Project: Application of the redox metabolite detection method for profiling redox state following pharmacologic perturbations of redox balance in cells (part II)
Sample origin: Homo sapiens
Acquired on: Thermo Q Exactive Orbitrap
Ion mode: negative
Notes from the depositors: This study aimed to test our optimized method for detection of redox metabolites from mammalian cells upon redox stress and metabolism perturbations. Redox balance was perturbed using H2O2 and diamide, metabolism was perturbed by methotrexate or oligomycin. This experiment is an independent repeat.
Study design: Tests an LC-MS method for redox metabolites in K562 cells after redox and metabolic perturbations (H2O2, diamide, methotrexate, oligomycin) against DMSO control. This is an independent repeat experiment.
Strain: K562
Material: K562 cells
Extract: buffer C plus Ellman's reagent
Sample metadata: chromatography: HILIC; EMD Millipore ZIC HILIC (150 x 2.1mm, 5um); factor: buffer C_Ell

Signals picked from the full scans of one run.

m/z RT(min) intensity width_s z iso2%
248.002 5.23 1.2e5 11 - -
780.953 5.27 8.4e5 28 1 -
84.332 5.27 5.4e5 30 - -
187.022 5.27 4.8e5 26 - -
158.998 5.27 4.6e5 19 - -
84.331 5.27 4.3e5 32 - -
247.011 5.27 3.5e5 22 - -
80.780 5.27 2.9e5 21 - -
362.975 5.27 2.4e5 17 - -
328.046 5.27 2.4e5 11 - -
366.003 5.27 2.3e5 15 - -
220.008 5.27 1.4e5 4 - -
625.952 5.30 5.1e5 7 - -
275.029 5.30 4.0e5 6 - -
593.978 5.30 3.0e5 22 - -
363.012 5.30 2.6e5 11 - -
129.092 5.30 2.1e5 19 - -
80.779 5.30 1.9e5 23 - -
235.171 5.30 1.8e5 15 - -
81.046 5.34 4.7e5 36 - -
131.084 5.34 4.7e5 11 - -
179.056 5.34 3.9e5 51 - -
171.139 5.34 3.5e5 188 - -
367.007 5.34 2.6e5 14 - -
556.026 5.34 2.6e5 14 - -
101.061 5.34 2.0e5 15 - -
130.127 5.34 1.6e5 9 - -
241.217 5.34 1.5e5 6 - -
261.010 5.34 1.5e5 9 - -
130.047 5.34 1.5e5 9 - -
380.987 5.34 1.3e5 6 - -
157.124 5.37 7.8e5 218 - -
147.030 5.37 5.0e5 11 - -
462.919 5.37 4.6e5 35 - -
263.023 5.37 2.0e5 11 - -
539.025 5.37 1.3e5 6 - -
181.051 5.37 1.3e5 11 - -
385.979 5.37 1.2e5 30 - -
238.128 5.37 1.0e5 6 - -
250.145 5.37 9.1e4 6 - -
265.058 5.37 8.3e4 6 - -
555.022 5.41 9.0e5 20 - -
130.082 5.41 7.2e5 13 - -
802.934 5.41 3.0e5 17 - -
275.029 5.41 2.5e5 9 - -
253.218 5.41 1.9e5 6 - -
272.010 5.41 1.7e5 6 - -
311.995 5.41 1.5e5 6 - -
229.977 5.41 1.4e5 4 - -
239.140 5.41 1.2e5 17 - -
297.883 5.41 1.1e5 9 - -
278.021 5.41 1.1e5 6 - -
294.180 5.41 1.0e5 9 - -
340.204 5.41 9.0e4 6 - -
553.005 5.44 9.3e5 30 1 -
384.976 5.44 8.6e5 30 - -
89.019 5.44 2.8e5 9 - -
169.098 5.44 2.1e5 13 - -
286.919 5.44 2.1e5 17 - -
424.968 5.44 2.1e5 26 - -
626.955 5.44 1.4e5 6 - -
258.079 5.44 1.3e5 6 - -
336.328 5.44 1.3e5 9 - -
284.268 5.44 9.1e4 9 - -
371.067 5.44 8.3e4 6 - -
245.047 5.44 8.0e4 6 - -
586.994 5.48 9.2e5 56 - -
89.002 5.48 8.6e5 17 - -
425.989 5.48 2.7e5 15 - -
598.976 5.48 1.9e5 9 - -
567.004 5.48 1.7e5 9 - -
298.990 5.48 1.6e5 4 - -
394.924 5.48 1.4e5 4 - -
306.967 5.48 1.1e5 6 - -
261.974 5.48 1.1e5 6 - -
271.035 5.48 9.7e4 6 - -
257.089 5.52 5.7e5 14 - -
342.097 5.52 4.6e5 21 - -
394.931 5.52 3.0e5 9 - -
76.970 5.52 2.1e5 17 - -
814.922 5.52 1.8e5 9 - -
275.029 5.52 1.5e5 4 - -
566.111 5.52 1.4e5 13 - -
428.933 5.52 1.3e5 28 - -
400.949 5.52 1.2e5 6 - -
322.687 5.52 1.2e5 15 - -
337.013 5.52 9.8e4 9 - -
300.114 5.52 8.1e4 4 - -
288.109 5.52 8.0e4 6 - -
627.949 5.52 7.2e4 9 - -
351.979 5.55 1.4e5 6 - -
628.037 5.55 1.3e5 6 - -
274.006 5.55 1.1e5 9 - -
288.918 5.55 1.0e5 13 - -
245.039 5.55 9.6e4 6 - -
290.014 5.55 8.8e4 6 - -
583.016 5.57 2.0e5 15 1 -
551.042 5.57 9.3e4 15 - -
188.046 5.59 8.8e5 30 - -
71.014 5.59 8.3e5 15 - -
263.041 5.59 6.1e5 12 - -
103.040 5.59 3.7e5 34 - -
339.201 5.59 3.6e5 46 - -
288.041 5.59 2.4e5 28 - -
342.599 5.59 1.9e5 6 - -
585.981 5.59 1.1e5 28 - -
460.902 5.59 1.0e5 11 - -
567.114 5.59 9.8e4 6 - -
290.041 5.59 9.2e4 6 - -
380.987 5.59 8.7e4 6 - -
588.092 5.59 8.4e4 6 - -
288.054 5.59 7.9e4 6 - -
459.907 5.59 6.5e4 6 - -
89.033 5.62 8.0e5 17 - -
169.098 5.62 2.5e5 45 - -
598.082 5.62 2.4e5 13 1 -
129.092 5.62 2.0e5 47 - -
460.970 5.62 1.4e5 6 - -
295.886 5.62 1.4e5 22 - -
242.982 5.62 1.1e5 6 - -
269.249 5.62 1.1e5 9 - -
238.128 5.62 1.0e5 6 - -
299.034 5.62 9.0e4 6 - -
620.066 5.62 8.9e4 13 1 -
386.971 5.62 7.1e4 9 - -
297.153 5.66 2.0e5 26 - -
366.987 5.66 1.1e5 6 - -
320.100 5.66 9.8e4 6 - -
321.001 5.66 8.8e4 11 - -
432.921 5.66 8.7e4 11 - -
588.990 5.66 8.6e4 6 - -
221.013 5.69 7.7e5 7 - -
100.986 5.69 4.0e5 56 - -
89.042 5.69 2.3e5 15 - -
245.030 5.69 2.2e5 20 - -
89.006 5.69 2.2e5 24 - -
343.968 5.69 1.8e5 6 - -
418.943 5.69 1.5e5 14 - -
428.933 5.69 1.4e5 13 - -
351.978 5.69 1.2e5 6 - -
294.180 5.69 1.1e5 18 - -
330.131 5.69 9.7e4 9 - -
340.204 5.69 9.1e4 9 - -
223.029 5.69 8.8e4 6 - -
223.040 5.69 8.7e4 6 - -
297.244 5.69 7.2e4 6 - -
89.002 5.73 9.1e5 13 - -
289.038 5.73 7.8e5 37 1 -
89.047 5.73 5.0e5 11 - -
584.978 5.73 4.2e5 31 - -
130.092 5.73 4.2e5 17 - -
456.940 5.73 3.5e5 21 - -
351.012 5.73 2.5e5 19 - -
458.903 5.73 1.9e5 46 - -
238.128 5.73 1.2e5 16 - -
427.941 5.73 1.2e5 15 - -
239.060 5.73 1.2e5 9 - -
226.083 5.73 1.0e5 6 - -
250.145 5.73 9.8e4 6 - -
394.924 5.73 9.5e4 11 - -
278.984 5.73 8.2e4 6 - -
606.958 5.73 7.9e4 9 - -
327.181 5.73 7.5e4 6 - -
246.067 5.73 6.8e4 4 - -
496.891 5.73 6.5e4 6 - -
277.944 5.73 6.5e4 6 - -
270.975 5.73 6.1e4 6 - -
239.140 5.77 1.4e5 26 - -
459.327 5.77 1.3e5 10 - -
608.975 5.77 1.0e5 6 - -
379.098 5.77 1.0e5 11 - -
242.982 5.77 9.7e4 6 - -
522.912 5.77 9.3e4 13 - -
180.034 5.77 8.6e4 15 - -
253.145 5.77 7.4e4 6 - -
225.034 5.77 7.2e4 4 - -
235.134 5.77 7.1e4 6 - -
379.016 5.77 6.6e4 6 - -
292.964 5.77 6.2e4 4 - -
275.058 5.77 6.0e4 4 - -
137.105 5.80 8.5e5 17 - -
237.125 5.80 7.5e5 58 - -
333.092 5.80 5.8e5 21 1 10
146.046 5.80 3.9e5 28 - -
131.084 5.80 2.5e5 17 - -
417.951 5.80 2.4e5 42 - -
170.080 5.80 1.3e5 9 - -
319.598 5.80 1.3e5 9 - -
349.059 5.80 1.2e5 10 - -
288.110 5.80 1.0e5 6 - -
278.013 5.80 1.0e5 6 - -
229.959 5.80 9.0e4 6 - -
245.112 5.80 7.6e4 9 - -
297.884 5.80 7.0e4 6 - -
371.066 5.80 6.3e4 6 - -
288.054 5.82 9.6e4 11 - -
247.063 5.84 2.3e5 14 - -
116.929 5.84 1.8e5 32 - -
253.217 5.84 1.3e5 16 - -
235.040 5.84 1.2e5 10 - -
422.231 5.84 1.2e5 12 - -
219.078 5.84 1.2e5 9 - -
265.148 5.84 8.6e4 6 - -
426.968 5.84 8.5e4 9 3 -
223.040 5.84 7.7e4 6 - -
304.104 5.84 7.5e4 13 - -
242.176 5.84 7.5e4 19 - -
262.098 5.84 7.4e4 13 - -
378.971 5.84 6.5e4 6 - -
260.130 5.84 6.4e4 6 - -
116.072 5.87 5.5e5 13 - -
99.009 5.87 4.6e5 15 - -
178.072 5.87 2.8e5 13 - -
263.095 5.87 2.7e5 10 - -
294.994 5.87 2.1e5 13 - -
87.045 5.87 2.1e5 50 - -
480.073 5.87 1.5e5 13 - -
157.087 5.87 9.5e4 39 - -
148.994 5.87 9.2e4 13 - -
309.101 5.87 8.6e4 6 - -
534.026 5.87 8.5e4 11 - -
390.049 5.87 8.2e4 9 - -
238.109 5.87 6.9e4 6 - -
226.084 5.87 6.2e4 9 - -
165.077 5.91 6.8e5 13 - -
365.091 5.91 1.6e5 9 - -
106.996 5.91 1.6e5 15 - -
185.112 5.91 1.2e5 30 - -
78.986 5.91 9.5e4 22 - -
167.994 5.91 9.0e4 15 - -
174.077 5.91 8.6e4 24 - -
72.993 5.91 7.8e4 26 - -
309.985 5.91 7.2e4 6 - -
267.073 5.91 6.8e4 9 - -
171.066 5.91 6.7e4 11 - -
111.009 5.95 7.2e5 15 - -
394.987 5.95 2.0e5 7 - -
205.160 5.95 1.2e5 35 - -
223.029 5.95 6.0e4 29 - -
612.949 5.98 1.1e5 10 1 -
226.997 6.02 6.3e5 23 1 33
115.040 6.02 1.4e5 30 - -
322.060 6.02 9.2e4 14 - -
166.023 6.02 8.7e4 22 - -
290.945 6.02 7.5e4 16 - -
218.104 6.02 7.5e4 15 - -
307.048 6.02 6.1e4 16 - -
122.025 6.02 6.0e4 26 - -
429.153 6.04 2.0e5 19 1 -
145.014 6.05 4.4e5 28 - -
225.065 6.05 2.4e5 21 1 -
101.061 6.05 2.0e5 175 - -
340.071 6.05 1.7e5 14 - -
112.052 6.05 1.3e5 32 - -
194.991 6.05 1.2e5 24 - -
369.008 6.05 1.1e5 15 - -
643.022 6.05 1.1e5 16 1 -
384.098 6.05 7.5e4 18 - -
376.047 6.05 7.0e4 8 - -
116.035 6.05 6.4e4 11 - -
212.003 6.05 6.0e4 24 - -
85.030 6.09 9.4e5 32 - -
112.988 6.09 8.4e5 11 - -
214.120 6.09 4.7e5 22 - -
199.171 6.09 2.6e5 197 - -
364.053 6.09 1.9e5 18 - -
608.975 6.09 1.9e5 22 - -
354.108 6.09 1.8e5 15 1 -
163.025 6.09 1.7e5 28 - -
399.082 6.09 1.4e5 12 1 -
116.051 6.09 1.2e5 17 - -
355.053 6.09 1.1e5 19 - -
127.004 6.09 8.3e4 24 - -
424.580 6.09 8.3e4 8 - -
88.004 6.09 7.9e4 26 - -
191.039 6.09 7.8e4 24 - -
131.024 6.09 7.7e4 24 - -
344.043 6.09 6.0e4 11 - -
102.020 6.13 3.8e5 24 - -
83.014 6.13 2.9e5 30 - -
401.058 6.13 2.7e5 23 - -
373.023 6.13 1.4e5 17 - -
287.008 6.13 1.4e5 23 - -
409.044 6.13 6.2e4 15 - -
99.009 6.16 1.2e6 26 1 -
154.058 6.16 2.9e5 19 - -
250.034 6.16 1.4e5 19 - -
567.973 6.16 1.3e5 23 - -
234.034 6.16 1.1e5 19 - -
342.045 6.16 1.1e5 19 - -
321.047 6.16 9.8e4 16 - -
90.971 6.16 9.5e4 32 - -
112.012 6.16 8.7e4 24 - -
100.040 6.16 7.7e4 19 - -
349.059 6.16 7.4e4 16 - -
288.061 6.16 6.7e4 7 - -
266.029 6.16 6.4e4 15 - -
177.041 6.20 2.0e5 37 - -
384.051 6.20 1.3e5 16 - -
324.034 6.23 3.2e5 19 - -
280.044 6.23 1.8e5 19 1 -
270.102 6.23 1.6e5 23 - -
272.026 6.23 1.5e5 14 - -
268.044 6.23 1.1e5 18 - -
115.004 6.23 1.1e5 26 - -
264.013 6.23 8.6e4 17 - -
158.127 6.23 8.6e4 30 - -
116.035 6.23 8.3e4 11 - -
475.059 6.23 8.3e4 15 1 -
144.111 6.23 7.5e4 26 - -
89.029 6.23 6.6e4 9 - -
342.097 6.25 5.9e5 15 2 -
685.205 6.27 6.5e5 15 1 18
253.032 6.27 2.8e5 16 1 -
525.119 6.27 2.1e5 29 1 -
183.987 6.27 1.8e5 13 - -
239.078 6.27 9.0e4 23 - -
130.015 6.27 7.6e4 22 - -
185.155 6.27 6.8e4 26 - -
114.056 6.27 6.6e4 11 - -
334.096 6.29 1.0e5 13 - -
289.102 6.29 6.8e4 18 1 -
146.966 6.31 3.0e5 11 - -
501.925 6.31 1.1e5 11 - -
213.997 6.31 1.0e5 13 - -
190.010 6.31 9.2e4 9 - -
273.076 6.31 7.8e4 9 - -
396.088 6.31 6.7e4 8 - -
319.599 6.31 6.1e4 11 - -
411.128 6.33 8.3e4 10 - -
217.083 6.34 1.1e6 11 - -
213.013 6.34 8.1e5 22 - -
112.988 6.34 4.9e5 9 - -
364.039 6.34 2.1e5 10 - -
301.042 6.34 1.1e5 3 - -
409.110 6.34 9.4e4 13 - -
297.991 6.34 7.4e4 7 - -
234.995 6.34 7.3e4 8 - -
515.063 6.34 7.2e4 5 - -
141.017 6.34 7.1e4 13 - -
430.085 6.38 4.1e5 6 1 -
135.971 6.38 4.1e5 143 - -
537.998 6.38 3.1e5 9 - -
322.115 6.38 2.2e5 9 - -
325.041 6.38 1.8e5 9 - -
283.086 6.38 1.7e5 5 - -
673.074 6.38 1.2e5 8 - -
250.145 6.38 1.0e5 24 - -
352.214 6.38 1.0e5 36 - -
402.947 6.38 9.7e4 10 - -
689.026 6.38 6.9e4 6 - -
253.094 6.38 6.6e4 6 - -
531.980 6.40 6.9e4 6 - -
319.079 6.41 1.1e6 6 1 -
117.019 6.41 8.4e5 13 - -
555.004 6.41 7.3e5 6 1 -
442.969 6.41 5.8e5 5 - -
229.977 6.41 5.4e5 5 - -
368.982 6.41 5.1e5 6 - -
227.961 6.41 4.9e5 7 - -
182.010 6.41 4.5e5 13 - -
152.002 6.41 3.6e5 6 - -
181.072 6.41 3.4e5 13 - -
342.984 6.41 3.1e5 5 - -
790.941 6.41 2.9e5 9 - -
295.034 6.41 2.9e5 6 - -
417.007 6.41 2.8e5 5 - -
176.057 6.41 2.7e5 9 - -
760.968 6.41 2.7e5 9 - -
408.091 6.41 2.1e5 6 - -
328.049 6.41 2.0e5 6 - -
424.069 6.41 2.0e5 6 - -
264.161 6.41 1.8e5 6 - -
298.157 6.41 1.5e5 10 - -
349.126 6.41 1.2e5 6 - -
452.097 6.43 8.3e5 7 1 -
378.988 6.43 7.3e5 6 1 -
391.033 6.43 6.3e5 12 - -
408.106 6.43 5.1e5 10 - -
291.009 6.43 4.5e5 6 - -
381.032 6.43 2.4e5 13 - -
406.994 6.43 1.3e5 9 - -
120.999 6.45 1.1e6 9 - -
111.020 6.45 1.0e6 9 - -
152.989 6.45 8.7e5 17 - -
774.959 6.45 7.4e5 9 - -
128.052 6.45 6.4e5 9 - -
128.045 6.45 5.9e5 9 - -
121.051 6.45 5.5e5 17 - -
123.015 6.45 5.2e5 6 - -
187.073 6.45 4.8e5 6 - -
181.992 6.45 4.8e5 9 - -
292.011 6.45 4.6e5 7 - -
421.227 6.45 4.3e5 9 1 -
595.976 6.45 4.2e5 5 1 -
782.951 6.45 4.1e5 13 - -
557.020 6.45 4.1e5 9 1 -
521.008 6.45 3.7e5 5 - -
253.050 6.45 3.1e5 4 - -
339.124 6.45 3.1e5 10 1 -
